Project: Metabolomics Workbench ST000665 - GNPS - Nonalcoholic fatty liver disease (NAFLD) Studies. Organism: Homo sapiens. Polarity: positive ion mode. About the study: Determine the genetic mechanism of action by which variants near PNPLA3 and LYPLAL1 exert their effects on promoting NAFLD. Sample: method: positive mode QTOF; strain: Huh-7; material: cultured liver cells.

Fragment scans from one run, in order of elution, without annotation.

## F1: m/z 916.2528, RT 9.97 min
strong (>30%): 916.2650 603.5311 355.0699 371.1008 577.5179 604.5345 576.5057
medium (5-30%): 281.0492 617.5085 445.1176 372.0981 356.0702 341.0175 429.0835 899.7645 605.5368 616.4957 602.5236 575.4999 430.0883 578.5157 503.1049

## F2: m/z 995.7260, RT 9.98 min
strong (>30%): 195.0358
medium (5-30%): 650.5211 649.5169 116.9677
weak (<5%): 978.7562 696.5056

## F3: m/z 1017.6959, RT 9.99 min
strong (>30%): 823.6742 1017.7028
weak (<5%): 217.0165

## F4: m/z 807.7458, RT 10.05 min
strong (>30%): 536.4746 535.4706 508.4430 522.4586 562.4899 550.4895 548.4745 564.5049
medium (5-30%): 507.4398 521.4557 576.5049 534.4595 549.4857 547.4707 561.4852 510.4587 590.5192 563.5018 533.4550 509.4554 575.5008 790.6957

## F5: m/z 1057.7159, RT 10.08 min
strong (>30%): 1057.7137 195.0358
medium (5-30%): 863.7060 899.7145 116.9671
weak (<5%): 975.7736 1004.6807 975.7108 975.7353 837.6845

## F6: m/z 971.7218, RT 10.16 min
strong (>30%): 195.0361 626.5233
medium (5-30%): 971.7082 625.5204 650.5225 624.5049 954.7628 649.5231 672.5083 623.5125 604.5445 603.5339 911.7136
weak (<5%): 648.5161 698.5301 116.9683 647.5016 339.2929 671.5032 575.5047 674.5149 864.5527

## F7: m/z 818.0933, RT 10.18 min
strong (>30%): 549.4881 563.5056 509.4609 535.4669 537.4866 521.4528 577.5143
medium (5-30%): 535.4822 760.5945 184.0732 545.4567 591.5243 547.4711 799.6998 578.5360 573.4890 537.4506 509.5802 137.1432 186.0750 185.0675 508.5807

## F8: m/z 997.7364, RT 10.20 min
strong (>30%): 195.0358
medium (5-30%): 652.5316 650.5142 651.5318 649.5134 980.7758 116.9687
weak (<5%): 698.5143 674.5179

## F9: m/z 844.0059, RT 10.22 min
strong (>30%): 195.0355 184.0727 544.5397 604.5325 537.4845 509.4619 551.4908 575.5004 649.7208 237.0838 573.4764 786.5999 521.4608
medium (5-30%): 607.6443 649.6991 561.4788 537.5028 523.4750 785.5869 339.2879 573.5007 238.0816

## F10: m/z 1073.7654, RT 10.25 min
strong (>30%): 1073.7657 195.0357 879.7286
medium (5-30%): 878.7209 116.9681
weak (<5%): 877.7167 878.7725 877.7557

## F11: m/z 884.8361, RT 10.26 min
strong (>30%): 575.5015 561.4865 613.5170 585.4860 867.7395
medium (5-30%): 563.5021 615.5327 599.5026 587.5021 589.5172 866.8284 339.2900 627.5330 611.4994 311.2591 625.5161 275.2373 573.4864 549.4854 849.7305 601.5145
weak (<5%): 257.2267

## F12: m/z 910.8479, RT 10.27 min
strong (>30%): 892.8417 893.7525 601.5157 611.4993 589.5166 613.5159 587.5005 639.5285 575.4982
medium (5-30%): 625.5179 610.5887 573.4849 603.5312 563.4998 339.2899 262.2530 577.5148 599.4986 615.5324 637.5180 561.4880 875.7427

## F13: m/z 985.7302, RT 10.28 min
strong (>30%): 195.0359 903.7319
medium (5-30%): 640.5379 927.7298 650.5144 649.5143 639.5282 968.7797
weak (<5%): 116.9688 851.6916 638.5336 878.7100

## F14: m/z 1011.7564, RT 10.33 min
strong (>30%): 195.0362 1011.7444
medium (5-30%): 953.7570 853.7164 627.5237
weak (<5%): 929.7627 649.5277 853.7488 116.9683 929.7278 993.8003

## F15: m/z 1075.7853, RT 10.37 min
strong (>30%): 195.0359 1075.7756
medium (5-30%): 881.7405 116.9676
weak (<5%): 880.7281 853.7175

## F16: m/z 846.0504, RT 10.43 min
strong (>30%): 575.5071 563.5081 603.5482 577.5038 603.5233 827.7303 575.4835 184.0810
medium (5-30%): 591.5378 827.7546 574.4875

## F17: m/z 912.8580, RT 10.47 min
strong (>30%): 603.5316 613.5161 589.5161 895.7695
medium (5-30%): 627.5326 339.2897 641.5479 575.5016 615.5321 894.8587 591.5323 275.2366 877.7590 601.5165 257.2262
weak (<5%): 289.2520 639.5323 625.5148 609.8635 265.2521 191.1798 608.8561

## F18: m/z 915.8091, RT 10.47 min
strong (>30%): 915.8047 611.8767 612.8814
medium (5-30%): 610.8712 613.8881 59.0631 605.5372
weak (<5%): 606.5433 615.5239 898.7787 616.5245 591.5245 604.5311 592.5250 603.5285 614.5170 590.5178 609.8644 614.8898 897.8657 589.5204 613.5206

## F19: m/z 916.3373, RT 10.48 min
strong (>30%): 916.3320 611.8763 612.8830 613.8885
medium (5-30%): 610.8698
weak (<5%): 614.8937

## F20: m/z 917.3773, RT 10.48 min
strong (>30%): 612.8812 613.8880
medium (5-30%): 611.8766 614.8923

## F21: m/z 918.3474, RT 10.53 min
strong (>30%): 613.8904 918.3478
medium (5-30%): 614.8943 612.8838

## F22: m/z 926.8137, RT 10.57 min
strong (>30%): 603.5285 627.5284 926.8069 909.7842
medium (5-30%): 339.2884 289.2525 629.5469 601.5163 271.2421 575.5010 891.7747 655.5628 577.5163 205.1952 653.5469 265.2527 923.8378
weak (<5%): 605.1407 553.4966 625.5162 135.1173 247.2419

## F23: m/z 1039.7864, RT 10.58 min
strong (>30%): 195.0369 881.7542
medium (5-30%): 957.7733 116.9703 877.8094 957.8088
weak (<5%): 675.5560 986.7390 986.7888 957.8222 908.7657 181.1306 671.3806

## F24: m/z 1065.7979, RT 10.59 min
strong (>30%): 195.0356 1065.7963
medium (5-30%): 907.7827 907.7560 116.9693

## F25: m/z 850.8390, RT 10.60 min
strong (>30%): 577.5135 551.4988
medium (5-30%): 549.4852 605.5479 579.5282 579.0914 833.7552
weak (<5%): 239.2369 265.2524 848.0531 313.2737 563.5015 575.6685 523.4711

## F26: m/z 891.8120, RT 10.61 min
strong (>30%): 891.8058
medium (5-30%): 592.5330 591.5261 603.5259 604.5312 59.0627 577.5085
weak (<5%): 605.5369 590.5191 606.5437 575.4998 874.7892 265.2508 593.5380 618.5392 578.5189 579.0861 579.2748 579.5293 549.4837 617.5447 566.5157

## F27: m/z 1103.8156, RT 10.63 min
strong (>30%): 909.7697 1103.8064 195.0359
medium (5-30%): 908.7721
weak (<5%): 217.0172 116.9669 907.7672 907.7445

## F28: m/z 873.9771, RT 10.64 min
strong (>30%): 591.5308 604.5439
medium (5-30%): 604.5236 603.5187 576.4934 550.4931 856.7831 184.0765 574.4966 603.5408
weak (<5%): 603.6362 594.6301

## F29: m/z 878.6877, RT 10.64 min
strong (>30%): 578.5195 579.5223 605.5391 604.5363 577.5164
medium (5-30%): 603.5334 861.7793 607.5551 606.5517 576.5053
weak (<5%): 875.9872 265.2530 575.5026 266.2558 550.4880

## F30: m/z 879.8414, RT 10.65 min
strong (>30%): 579.5248 580.5275 578.5216 605.5408 606.5444
medium (5-30%): 604.5381 577.5162 862.7828 607.5559 603.5323
weak (<5%): 608.5595 576.5054 876.9868

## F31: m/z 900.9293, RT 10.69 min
strong (>30%): 577.5167 601.5165
medium (5-30%): 603.5320 627.5334 883.7709 579.5324 289.2529 629.5427 339.2899
weak (<5%): 313.2734 575.4991 599.5044 551.5048 271.2423 631.5617 865.7604 205.1958 605.5475

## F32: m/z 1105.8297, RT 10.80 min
strong (>30%): 1105.8251 195.0357
medium (5-30%): 911.7886 910.7944 116.9682

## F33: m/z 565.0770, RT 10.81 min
strong (>30%): 371.0561
medium (5-30%): 195.0366 329.0100 565.0834 311.0001
weak (<5%): 353.0449 116.9691 268.9523

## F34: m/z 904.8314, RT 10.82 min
strong (>30%): 605.5433 603.5284 577.5136 904.8223 631.5599
medium (5-30%): 887.8007 607.1592 265.2527 607.5370 606.9521 901.9265 607.3527 606.5853 633.5798
weak (<5%): 339.2894 617.5473 604.5561 341.3044 606.6097 591.5312 607.7227 605.1410

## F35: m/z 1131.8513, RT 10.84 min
strong (>30%): 937.8051 1131.8425 195.0362
medium (5-30%): 936.8062 937.8607 909.7709 116.9683
weak (<5%): 937.9201 935.7731 931.8571 936.7705 1071.7727 217.0165 910.7766 909.7927 904.8203

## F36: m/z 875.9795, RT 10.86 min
strong (>30%): 576.5040 604.5355 575.4984 603.5358
medium (5-30%): 578.5236 577.5165 564.6511 602.5186 858.7695 577.4995
weak (<5%): 552.5125 339.2882 601.5195 369.3475 593.5480 602.5753 593.5800 550.4792 605.5341

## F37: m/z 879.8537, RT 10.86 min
strong (>30%): 578.5183 580.5327 606.5497 577.5153 579.5303 605.5469
medium (5-30%): 552.5035 608.5669 862.7904 551.5002 876.9852
weak (<5%): 550.4882 592.5333 607.5642 265.2518 634.5806 239.2365 549.4831

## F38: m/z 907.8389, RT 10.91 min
strong (>30%): 907.8346 607.5550 606.5483 608.5582 605.5414
medium (5-30%): 604.5366 59.0635 579.5261
weak (<5%): 580.5308 633.5699 890.8045 634.5757 578.5155 603.5325 632.5656 620.5656 577.5088 581.5370 904.9422 635.5856

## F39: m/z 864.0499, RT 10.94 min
strong (>30%): 590.5526 564.5032 563.5339 578.5211 564.4793 589.5472 564.5410 563.5032 604.5349 592.5541
medium (5-30%): 564.6394 589.5080 846.7750 846.8107 604.5601 576.5234 606.5300 603.5341 565.6515 592.5228 590.5153 564.5687

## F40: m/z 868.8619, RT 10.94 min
strong (>30%): 581.5372 580.5344 579.5323
weak (<5%): 866.0249

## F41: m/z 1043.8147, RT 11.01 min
strong (>30%): 1043.8149 195.0358
medium (5-30%): 961.8141 116.9690
weak (<5%): 885.7608

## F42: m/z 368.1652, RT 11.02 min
strong (>30%): 307.9826 205.8814
medium (5-30%): 211.1628 307.9499 171.1091 89.0623 234.2505 100.1154 147.1132 279.9482 263.0142 149.0255 351.2467 174.0133 161.8528

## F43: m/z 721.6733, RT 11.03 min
strong (>30%): 370.3546 369.3504 721.6636
medium (5-30%): 704.6373
weak (<5%): 161.1311 147.1177 243.2114 335.2907 580.5329

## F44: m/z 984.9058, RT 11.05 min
strong (>30%): 685.6099 603.5330
medium (5-30%): 967.8563 657.5755 661.6002 660.5980 631.5613 659.5927 684.5970 633.5711 632.5675 713.6426 575.4987 683.5873 629.5441
weak (<5%): 656.5688 949.8502 606.5513 607.5531 628.5374 605.5444 655.5582

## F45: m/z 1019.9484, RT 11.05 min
strong (>30%): 937.8152 1019.9460
medium (5-30%): 369.3497
weak (<5%): 685.6117

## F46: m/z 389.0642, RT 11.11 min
strong (>30%): 195.0362
medium (5-30%): 116.9686 371.0529 389.0639
weak (<5%): 134.9792 152.9888

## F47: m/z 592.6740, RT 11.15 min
strong (>30%): 592.6705
medium (5-30%): 590.7784
weak (<5%): 340.3937 284.3315

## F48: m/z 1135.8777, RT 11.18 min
strong (>30%): 1135.8673 195.0364
weak (<5%): 977.8475 116.9678 941.7988 989.8458 965.8247 951.8268 990.8489 941.8339

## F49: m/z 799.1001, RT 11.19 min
strong (>30%): 411.0459 217.0180
medium (5-30%): 605.0707 799.1004 592.6705
weak (<5%): 587.0627 393.0349

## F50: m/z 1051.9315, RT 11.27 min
strong (>30%): 1051.9286 966.8433
weak (<5%): 59.0629 991.8544 993.8715 195.0362 1034.9053 752.6539 1048.5237 965.8557

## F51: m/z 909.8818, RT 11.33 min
strong (>30%): 608.5683 636.5984 607.5629 580.5369 635.5982
medium (5-30%): 579.5330 664.6317 552.5065 524.4754 523.4669 551.5046 663.6291
weak (<5%): 622.5818

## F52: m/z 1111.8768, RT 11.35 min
strong (>30%): 1111.8746 195.0360
medium (5-30%): 965.8388
weak (<5%): 116.9681 1042.9016 1029.8904 1051.9009 991.8718 953.8544 1076.7872

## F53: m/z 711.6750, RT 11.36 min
strong (>30%): 606.6841 711.6680 59.0625
medium (5-30%): 370.3416 369.3496 369.3333 340.3893 135.1144

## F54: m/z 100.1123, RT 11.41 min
strong (>30%): 55.0576 83.0875 100.1138
weak (<5%): 53.0416

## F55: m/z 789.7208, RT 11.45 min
strong (>30%): 184.0738 595.6683 356.3924
medium (5-30%): 357.3923 195.0386 594.6770 59.0621 369.3542 185.0761 594.6396 357.3821 604.5399
weak (<5%): 595.6254 196.0428 357.4104

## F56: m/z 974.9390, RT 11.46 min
strong (>30%): 675.6254 603.5323
medium (5-30%): 689.6414 589.5172 701.6398 577.5166 703.6576 591.5313 687.6238 661.6099 575.5007 563.4999 673.6088 957.8788
weak (<5%): 647.5946 715.6566 617.5449 619.5616 605.5463 659.5975 971.7790

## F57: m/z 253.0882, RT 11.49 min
strong (>30%): 195.0363 116.9685 59.0633
medium (5-30%): 253.0893 134.9785
weak (<5%): 114.9528 193.0025 88.9378 152.9893

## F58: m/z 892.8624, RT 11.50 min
strong (>30%): 619.6002 892.8533 593.5835
medium (5-30%): 577.5175 621.6128 875.8377 647.6295 549.4874
weak (<5%): 591.5419 605.5493 592.5377

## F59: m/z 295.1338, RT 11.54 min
strong (>30%): 195.0362 237.0833 116.9682
medium (5-30%): 134.9783
weak (<5%): 196.0387 295.1354 152.9891

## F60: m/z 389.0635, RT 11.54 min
strong (>30%): 195.0363
medium (5-30%): 116.9685 371.0540 389.0658
weak (<5%): 134.9794

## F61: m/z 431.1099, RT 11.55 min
strong (>30%): 237.0834 195.0358
medium (5-30%): 116.9685 431.1117
weak (<5%): 134.9782

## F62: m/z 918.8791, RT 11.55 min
strong (>30%): 619.5978 647.6262
medium (5-30%): 620.7012 645.6143 603.5318 901.8607 575.5027 621.6161
weak (<5%): 591.5360 622.3311 593.5811 59.0646 673.6465 613.8796

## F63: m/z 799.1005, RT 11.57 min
strong (>30%): 411.0461 217.0175 605.0710
medium (5-30%): 799.0969
weak (<5%): 587.0605 393.0332
